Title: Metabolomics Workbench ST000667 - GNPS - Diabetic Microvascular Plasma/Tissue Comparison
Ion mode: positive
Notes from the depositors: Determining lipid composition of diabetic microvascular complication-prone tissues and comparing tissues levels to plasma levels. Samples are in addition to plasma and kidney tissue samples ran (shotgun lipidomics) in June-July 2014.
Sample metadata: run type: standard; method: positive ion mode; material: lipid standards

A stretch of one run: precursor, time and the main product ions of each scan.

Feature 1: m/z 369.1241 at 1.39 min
mass: [215.0291, 220.9695, 228.0982, 229.1032, 233.0286, 251.0444, 264.9886, 309.0160, 326.9747, 327.0760, 328.2341, 369.1253]
rel: [35, 32, 32, 32, 55, 51, 35, 38, 29, 999, 29, 370]

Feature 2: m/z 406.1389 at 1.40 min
mass: [133.0120, 149.0446, 167.0542, 191.0010, 207.0318, 209.0102, 223.0637, 225.0422, 248.9893, 265.0204, 266.9994, 281.0500, 297.0823, 299.0623, 355.0688, 371.1003, 389.1112, 406.1395]
rel: [21, 280, 101, 33, 625, 62, 999, 242, 28, 59, 55, 747, 520, 104, 102, 104, 422, 33]

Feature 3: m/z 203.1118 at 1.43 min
mass: [82.9986, 101.0085, 101.9538, 102.0143, 105.0703, 111.0027, 119.0203, 130.9601, 138.9470, 143.0179, 143.0540, 148.9476, 155.0854, 161.0649, 161.0998, 161.9653, 169.0972, 173.1105, 184.9835, 203.1147]
rel: [547, 999, 46, 23, 23, 119, 185, 26, 27, 361, 753, 83, 113, 395, 29, 144, 117, 208, 61, 64]

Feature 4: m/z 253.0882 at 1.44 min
mass: [59.0627, 114.9514, 116.9683, 134.9787, 152.9889, 195.0358, 253.0890]
rel: [371, 30, 626, 64, 31, 999, 107]

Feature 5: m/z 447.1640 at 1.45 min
mass: [59.0628, 116.9666, 195.0350, 212.9344, 214.9906, 232.9710, 236.9656, 253.0909, 260.9435, 266.9900, 267.1603, 280.9027, 280.9621, 298.9669, 308.9863, 320.9159, 326.9888, 327.1813, 330.0097, 342.9493, 342.9689, 342.9951, 369.8939, 371.0586, 385.0120, 386.9168, 387.0362, 447.1666]
rel: [999, 75, 559, 41, 82, 57, 43, 394, 90, 46, 303, 78, 101, 150, 82, 50, 67, 174, 34, 138, 34, 34, 71, 54, 36, 37, 91, 733]

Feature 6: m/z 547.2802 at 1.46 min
mass: [59.0626, 89.0613, 105.0692, 119.0843, 133.0862, 232.9839, 336.2562, 364.9245, 382.9931, 403.2281, 408.9117, 424.9100, 426.8730, 426.9285, 426.9634, 427.0086, 427.0728, 442.9764, 487.0269, 487.2481, 529.3901, 530.2672, 530.3725, 545.5084, 547.2761]
rel: [192, 8, 7, 9, 10, 12, 8, 11, 16, 11, 7, 7, 7, 19, 7, 24, 12, 12, 35, 7, 8, 16, 43, 19, 999]

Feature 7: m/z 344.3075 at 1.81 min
mass: [58.0673, 152.0614, 153.0698, 215.0252, 233.0364, 251.0465, 268.2994, 327.0091, 327.0777, 327.2026, 344.3084]
rel: [40, 35, 29, 53, 28, 34, 146, 23, 857, 56, 999]

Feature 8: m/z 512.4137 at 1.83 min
mass: [86.0979, 125.0010, 133.0852, 184.0733, 185.0764, 186.0780, 327.2032, 494.3497, 495.3888]
rel: [27, 43, 25, 999, 447, 321, 100, 105, 53]

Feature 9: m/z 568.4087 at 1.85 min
mass: [184.0732, 492.3432, 510.3558, 568.4104]
rel: [394, 38, 999, 115]

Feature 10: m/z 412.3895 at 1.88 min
mass: [59.0632, 87.0461, 100.1133, 141.1457, 150.0251, 167.0334, 175.0089, 217.0208, 218.0237, 226.8848, 232.0821, 232.9818, 242.2168, 250.9918, 274.9606, 285.8919, 293.0049, 310.9703, 311.0212, 312.9021, 352.0400, 353.9501, 354.3449, 371.9569, 377.3109, 395.2310, 395.2558, 412.3883]
rel: [670, 18, 21, 18, 19, 20, 26, 64, 83, 23, 24, 251, 24, 59, 19, 58, 138, 34, 82, 21, 44, 35, 124, 37, 38, 68, 46, 999]

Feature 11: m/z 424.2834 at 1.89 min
mass: [57.0741, 71.0866, 83.0856, 89.0616, 98.9856, 109.1018, 133.0880, 149.0232, 155.0088, 177.1117, 239.1497, 253.2526, 407.2569, 407.3361, 424.2807]
rel: [25, 23, 23, 35, 24, 21, 38, 51, 410, 22, 203, 123, 999, 225, 313]

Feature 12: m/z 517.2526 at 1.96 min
mass: [104.1084, 105.0713, 105.1120, 119.0844, 131.0073, 133.0623, 161.0187, 256.9630, 328.2915, 333.3008, 374.9406, 388.0045, 389.9759, 392.9336, 396.9991, 397.1589, 404.0302, 412.9886, 413.2654, 414.2740, 456.9345, 456.9901, 457.2860, 458.2932, 466.0528, 482.0838, 515.7194, 517.2576]
rel: [117, 22, 28, 113, 22, 25, 53, 22, 85, 27, 46, 26, 23, 26, 22, 27, 64, 23, 64, 75, 76, 40, 254, 999, 116, 109, 25, 287]

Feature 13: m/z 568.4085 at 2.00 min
mass: [104.1079, 184.0737, 492.3444, 510.3547, 568.4080]
rel: [36, 144, 90, 999, 105]

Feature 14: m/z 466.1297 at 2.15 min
mass: [207.0355, 208.0325, 209.0300, 223.0632, 224.0648, 225.0605, 226.0627, 255.2316, 281.0501, 282.0530, 283.0498, 284.0499, 298.0801, 299.0785, 300.0840, 302.0612, 326.9684, 341.0175, 357.0702, 358.0703, 372.1019, 373.0986, 374.0997, 415.0382, 431.0672, 448.1144, 449.0775, 466.1230]
rel: [172, 241, 274, 483, 571, 648, 377, 151, 304, 674, 848, 949, 313, 501, 540, 194, 489, 329, 200, 511, 167, 140, 566, 999, 688, 200, 236, 457]

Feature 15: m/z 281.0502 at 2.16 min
mass: [73.0479, 98.9767, 98.9856, 100.9761, 107.0859, 159.9969, 160.9996, 161.0303, 164.9799, 178.9973, 179.0454, 191.0003, 192.9824, 192.9958, 205.0150, 207.0304, 220.9548, 225.0386, 248.2121, 248.2199, 248.9884, 249.0511, 250.9702, 265.0204, 267.0008, 281.0522]
rel: [39, 23, 12, 19, 7, 13, 33, 7, 7, 27, 9, 36, 9, 10, 72, 26, 8, 13, 14, 8, 329, 11, 14, 330, 69, 999]

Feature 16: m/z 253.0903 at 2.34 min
mass: [59.0630, 88.9370, 114.9522, 116.9681, 134.9801, 152.9885, 195.0363, 253.0896]
rel: [373, 31, 36, 726, 65, 33, 999, 176]

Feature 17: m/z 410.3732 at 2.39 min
mass: [57.0708, 59.0628, 71.0869, 97.0644, 113.1330, 115.0744, 121.0275, 133.0847, 149.0231, 167.0329, 261.1487, 279.1608, 350.0168, 393.2138, 393.2311, 393.3134, 410.3729]
rel: [20, 249, 50, 23, 74, 37, 32, 25, 999, 96, 106, 106, 39, 101, 203, 58, 698]

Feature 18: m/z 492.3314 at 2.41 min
mass: [133.0637, 161.0960, 207.0284, 225.0422, 237.0849, 251.0467, 281.0504, 283.0491, 297.0833, 307.1088, 315.0864, 363.1723, 397.0496, 411.0963, 419.2340, 433.2651, 457.1685, 475.1729, 475.2979]
rel: [20, 142, 23, 92, 22, 206, 150, 68, 64, 337, 27, 895, 29, 36, 583, 59, 109, 37, 999]

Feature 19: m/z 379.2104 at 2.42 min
mass: [59.0638, 145.9070, 149.0217, 154.9286, 172.9420, 196.9447, 214.9542, 215.9539, 216.9472, 217.0195, 232.9658, 256.9655, 256.9934, 257.0046, 258.9508, 258.9797, 274.8913, 274.9768, 274.9922, 275.0102, 275.9804, 276.9564, 282.9639, 318.9668, 318.9789, 318.9879, 319.0001, 334.8958]
rel: [36, 33, 205, 38, 90, 95, 999, 31, 46, 117, 99, 402, 53, 37, 268, 100, 29, 57, 38, 77, 29, 70, 30, 49, 39, 36, 30, 40]

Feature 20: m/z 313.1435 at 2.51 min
mass: [59.0636, 59.0707, 91.0551, 118.0860, 118.0958, 119.0902, 121.0266, 132.8833, 137.0602, 149.0221, 191.0030, 192.9163, 205.0843, 239.0696, 239.1492, 252.9305, 253.0091, 271.9391, 289.9529, 296.1953, 313.1435]
rel: [38, 25, 999, 21, 21, 63, 64, 30, 23, 864, 44, 30, 299, 60, 30, 31, 61, 63, 36, 33, 265]

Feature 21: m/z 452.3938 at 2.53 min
mass: [71.0870, 89.0604, 133.0847, 151.0948, 177.1120, 239.1481, 258.2723, 271.9389, 271.9492, 304.8702, 341.0146, 345.0518, 350.9154, 371.0407, 391.9874, 392.0005, 392.2099, 417.2246, 417.3183, 417.3457, 435.3647, 452.3874]
rel: [28, 120, 181, 30, 132, 999, 88, 22, 54, 35, 81, 24, 37, 38, 65, 26, 104, 54, 40, 108, 600, 872]

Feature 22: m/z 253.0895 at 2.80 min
mass: [59.0628, 88.9365, 114.9511, 116.9681, 134.9793, 152.9881, 195.0356, 253.0873]
rel: [416, 32, 30, 740, 52, 42, 999, 153]

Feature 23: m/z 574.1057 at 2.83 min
mass: [197.0763, 321.9044, 326.9642, 384.9528, 400.9873, 402.9625, 418.9926, 463.0010, 479.0316, 481.0091, 539.0645, 574.0976]
rel: [27, 22, 35, 378, 465, 134, 53, 999, 592, 87, 121, 188]

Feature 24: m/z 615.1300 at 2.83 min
mass: [59.0623, 73.0518, 134.1007, 195.0335, 332.8718, 342.9517, 355.2951, 390.9719, 401.9734, 421.2245, 446.8780, 448.9054, 450.8901, 450.9837, 466.8581, 468.8912, 494.8802, 520.0275, 534.8655, 552.9995, 554.8513, 554.9178, 554.9750, 555.1588, 580.1157, 615.1321]
rel: [400, 32, 32, 39, 34, 17, 52, 73, 37, 158, 78, 59, 20, 33, 60, 60, 82, 63, 64, 87, 109, 22, 87, 87, 59, 999]

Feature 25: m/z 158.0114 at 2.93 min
mass: [54.9877, 56.9678, 57.9357, 62.9622, 71.9517, 80.9747, 98.9812, 99.0099, 126.9640, 140.0009, 143.0692, 144.9543, 158.0149]
rel: [60, 68, 32, 23, 47, 185, 999, 67, 55, 48, 35, 24, 31]

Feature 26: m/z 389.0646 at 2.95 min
mass: [116.9678, 134.9792, 152.9887, 195.0359, 371.0544, 389.0677]
rel: [255, 39, 26, 999, 223, 57]

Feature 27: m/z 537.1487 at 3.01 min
mass: [73.0484, 207.0345, 223.0631, 225.0412, 266.9993, 268.9824, 281.0519, 282.0525, 285.0092, 297.0873, 299.0606, 355.0706, 356.0565, 370.9287, 371.1030, 415.0374, 416.9490, 429.0868, 432.9125, 456.9460, 477.0003, 519.1293, 520.1315]
rel: [49, 31, 161, 29, 259, 37, 168, 25, 63, 40, 29, 699, 21, 23, 999, 20, 42, 23, 24, 24, 21, 35, 29]

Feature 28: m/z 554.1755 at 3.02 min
mass: [73.0488, 207.0323, 223.0640, 225.0429, 266.9999, 268.9788, 281.0518, 285.0106, 297.0828, 299.0618, 341.0184, 355.0703, 371.1013, 429.0892, 445.1207, 503.1069, 519.1385, 537.1498, 554.1760]
rel: [41, 126, 509, 62, 258, 34, 350, 75, 120, 71, 64, 999, 889, 40, 55, 26, 89, 130, 209]

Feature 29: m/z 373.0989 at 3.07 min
mass: [73.0474, 209.0339, 250.9694, 250.9895, 252.9603, 252.9736, 267.0003, 268.0015, 268.9979, 269.9791, 270.9788, 271.9401, 283.0528, 286.0075, 287.0073, 289.9436, 301.0546, 355.0744, 356.0721, 357.0667, 373.0991]
rel: [121, 28, 24, 42, 43, 36, 118, 79, 488, 22, 75, 48, 105, 29, 87, 51, 20, 81, 39, 999, 550]

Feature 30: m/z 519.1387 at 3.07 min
mass: [73.0490, 147.0668, 149.0434, 221.0843, 223.0647, 225.0439, 265.0142, 281.0516, 299.0608, 326.9666, 336.9642, 341.0182, 354.8977, 398.8966, 415.0379, 450.9742, 503.1086, 519.1402]
rel: [26, 108, 109, 109, 83, 24, 64, 999, 162, 220, 21, 146, 35, 27, 374, 53, 343, 832]

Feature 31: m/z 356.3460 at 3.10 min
mass: [73.0483, 74.0491, 100.0769, 223.9391, 227.1269, 250.9672, 251.9693, 253.1471, 266.9991, 267.9998, 268.0951, 268.9802, 269.9800, 284.2943, 285.0111, 286.0099, 338.3425, 339.2827, 339.3248]
rel: [355, 112, 90, 20, 32, 128, 202, 62, 400, 999, 34, 86, 162, 27, 109, 255, 91, 30, 29]

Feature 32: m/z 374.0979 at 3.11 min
mass: [73.0475, 74.0484, 180.1272, 252.9664, 253.9479, 253.9692, 268.0003, 268.0283, 268.9968, 269.9998, 271.9394, 271.9772, 273.9756, 282.0519, 283.2640, 284.0428, 284.0607, 286.0081, 287.0085, 288.0066, 339.2161, 355.8906, 356.0771, 357.0784, 357.1084, 357.2495, 358.0710, 374.1026]
rel: [77, 24, 44, 28, 28, 80, 57, 53, 226, 275, 40, 78, 31, 29, 31, 23, 80, 24, 85, 104, 43, 35, 66, 59, 44, 44, 999, 449]

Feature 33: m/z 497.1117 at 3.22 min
mass: [135.0636, 195.0386, 197.0781, 217.0128, 256.9671, 276.9967, 281.0450, 283.1718, 283.1908, 332.9273, 338.9748, 341.0202, 342.9882, 350.9414, 359.0269, 367.0828, 376.9159, 377.0605, 403.0343, 414.9358, 419.0494, 419.0727, 436.9224, 437.0817, 450.9768, 462.0174, 479.0969, 479.1174]
rel: [224, 170, 171, 97, 271, 125, 126, 261, 95, 548, 104, 243, 104, 132, 142, 108, 119, 264, 999, 115, 86, 269, 196, 79, 199, 81, 462, 164]

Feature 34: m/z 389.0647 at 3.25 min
mass: [116.9679, 134.9779, 195.0356, 371.0531, 389.0646]
rel: [272, 43, 999, 205, 74]

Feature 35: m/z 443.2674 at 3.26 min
mass: [309.2095, 327.2193, 345.2299, 383.2457, 443.2669]
rel: [999, 322, 32, 158, 887]

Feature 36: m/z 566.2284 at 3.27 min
mass: [116.9702, 161.0953, 195.0354, 196.0403, 223.0633, 225.0468, 266.9926, 281.0509, 297.0816, 297.0937, 299.0583, 310.2164, 312.0050, 329.0091, 330.0104, 355.0677, 357.0714, 371.0545, 371.1012, 372.0580, 389.1123, 471.0679, 489.2044, 515.1357, 531.1475, 531.1917, 549.1661, 566.2268]
rel: [50, 673, 257, 105, 104, 48, 65, 863, 276, 56, 244, 49, 68, 70, 100, 573, 109, 601, 845, 999, 313, 40, 41, 94, 53, 85, 43, 646]

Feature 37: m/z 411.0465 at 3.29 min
mass: [217.0180, 292.9998, 351.3081, 411.0455]
rel: [999, 30, 162, 189]

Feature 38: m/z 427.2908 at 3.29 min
mass: [175.0461, 233.0012, 293.2297, 427.2869]
rel: [700, 65, 238, 999]

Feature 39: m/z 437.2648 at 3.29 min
mass: [59.0624, 59.0711, 195.0336, 243.0932, 256.9601, 256.9712, 274.9750, 316.9796, 374.9528, 377.0148, 385.3014]
rel: [496, 70, 205, 188, 999, 339, 225, 54, 58, 117, 59]

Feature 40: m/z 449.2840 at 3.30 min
mass: [59.0646, 104.9928, 116.9661, 195.0368, 315.2255, 356.0802, 367.2809, 375.2445, 389.2645, 449.2879]
rel: [27, 83, 33, 57, 129, 58, 999, 30, 436, 359]

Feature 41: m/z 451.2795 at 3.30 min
mass: [59.0635, 104.9952, 116.9691, 195.0441, 315.2304, 368.2792, 369.2933, 374.1061, 389.2664, 390.9679, 390.9888, 451.2795]
rel: [318, 47, 66, 95, 158, 29, 306, 29, 999, 30, 60, 421]

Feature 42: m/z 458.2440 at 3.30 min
mass: [85.1004, 145.9765, 203.1087, 206.0015, 233.9813, 324.1862, 327.2919, 398.2105, 440.2339, 458.2424]
rel: [22, 58, 46, 324, 25, 813, 219, 241, 321, 999]

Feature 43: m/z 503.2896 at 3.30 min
mass: [309.2092, 327.2196, 383.2430, 443.2673, 444.2714, 461.2770]
rel: [530, 188, 90, 999, 21, 51]

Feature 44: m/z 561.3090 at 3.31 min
mass: [217.0167, 309.2138, 367.2835, 443.2699, 501.0563, 541.2316, 561.3085]
rel: [999, 52, 130, 146, 33, 26, 341]

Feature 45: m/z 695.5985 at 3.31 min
mass: [351.3068, 457.2251, 571.2172, 580.5352, 695.6042]
rel: [999, 26, 40, 542, 336]

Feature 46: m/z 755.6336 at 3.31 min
mass: [59.0666, 217.0194, 411.0490, 561.3094, 755.6304]
rel: [28, 457, 999, 51, 406]

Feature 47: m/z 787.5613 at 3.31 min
mass: [309.2105, 327.2227, 383.2513, 401.2574, 443.2670, 461.2774, 475.2879, 635.4976, 653.4889, 653.5150, 727.2048, 727.3513, 727.5316, 727.5609, 787.5672]
rel: [315, 75, 247, 80, 999, 162, 113, 182, 84, 147, 25, 76, 382, 174, 926]

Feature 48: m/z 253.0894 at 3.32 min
mass: [59.0630, 88.9370, 114.9520, 116.9679, 134.9785, 152.9890, 195.0364, 253.0905]
rel: [426, 30, 21, 716, 68, 28, 999, 110]

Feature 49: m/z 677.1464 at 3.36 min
mass: [59.0634, 356.0726, 401.9969, 446.8702, 446.8888, 466.9811, 468.9380, 475.9936, 491.9141, 492.8366, 508.9049, 514.8471, 552.7957, 552.8860, 553.0295, 554.8524, 555.0934, 563.0755, 564.0681, 564.0865, 614.8549, 616.9003, 617.0510, 617.1868, 632.9828, 632.9935, 660.2288, 677.1422]
rel: [416, 31, 33, 55, 35, 47, 47, 105, 24, 85, 25, 25, 39, 52, 39, 26, 39, 104, 23, 78, 54, 27, 27, 55, 69, 41, 28, 999]

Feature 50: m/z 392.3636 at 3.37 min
mass: [59.0627, 98.9746, 121.0250, 149.0239, 150.0264, 167.0336, 168.0335, 234.2080, 271.9406, 289.9502, 307.9612, 331.8569, 331.9981, 351.3145, 357.2802, 375.3419, 392.3636]
rel: [999, 27, 43, 279, 137, 40, 56, 45, 465, 63, 21, 21, 84, 55, 41, 49, 578]

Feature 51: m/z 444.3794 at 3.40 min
mass: [59.0625, 165.0888, 250.1795, 310.2124, 315.1776, 328.2204, 383.9685, 383.9891, 384.0363, 384.2479, 409.2640, 427.3016, 444.3789]
rel: [708, 21, 62, 85, 75, 16, 15, 62, 24, 15, 15, 127, 999]
